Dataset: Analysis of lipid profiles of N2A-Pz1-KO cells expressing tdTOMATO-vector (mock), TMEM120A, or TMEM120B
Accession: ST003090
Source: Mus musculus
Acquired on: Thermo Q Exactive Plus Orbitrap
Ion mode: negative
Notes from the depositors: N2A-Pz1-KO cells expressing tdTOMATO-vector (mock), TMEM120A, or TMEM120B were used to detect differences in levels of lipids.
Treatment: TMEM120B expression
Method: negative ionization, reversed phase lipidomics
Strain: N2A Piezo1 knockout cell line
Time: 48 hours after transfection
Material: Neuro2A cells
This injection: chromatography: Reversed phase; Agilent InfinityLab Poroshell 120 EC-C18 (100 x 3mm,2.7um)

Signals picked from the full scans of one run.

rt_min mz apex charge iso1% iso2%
14.94 700.486 2.0e5 - - -
14.94 662.609 8.4e4 - - -
14.94 597.557 7.7e4 - - -
14.94 970.713 6.8e4 1 91 -
14.94 788.977 5.3e4 - - -
14.94 712.989 3.3e5 - - -
14.94 853.657 1.1e5 - - -
14.94 667.635 8.8e4 - - -
14.94 950.726 7.2e4 - - -
14.94 438.440 7.0e4 - - -
14.94 770.605 6.2e4 - - -
14.94 464.455 4.8e4 - - -
14.94 791.660 4.7e4 - - -
14.95 864.701 1.8e5 - - -
14.95 640.560 1.3e5 - - -
14.95 955.725 1.2e5 - - -
14.95 1135.332 8.4e4 2 86 -
14.95 623.116 5.4e4 - - -
14.95 724.487 4.6e4 - - -
14.96 733.600 2.2e5 - - -
14.96 914.724 2.0e5 - - -
14.96 819.831 9.8e4 - - -
14.96 649.634 9.0e4 - - -
14.96 847.864 9.0e4 - - -
14.96 567.536 7.3e4 - - -
14.96 770.690 5.8e4 - - -
14.96 688.612 4.6e4 - - -
14.97 595.587 2.5e5 - - -
14.97 992.736 2.1e5 - - -
14.97 725.495 2.0e5 - - -
14.97 626.565 1.6e5 - - -
14.97 654.587 1.6e5 - - -
14.97 426.877 1.4e5 - - -
14.97 463.452 1.3e5 - - -
14.97 695.585 1.2e5 1 48 -
14.97 429.051 1.1e5 - - -
14.97 625.597 9.4e4 - - -
14.97 665.572 9.0e4 - - -
14.97 980.736 7.7e4 - - -
14.97 901.741 7.1e4 - - -
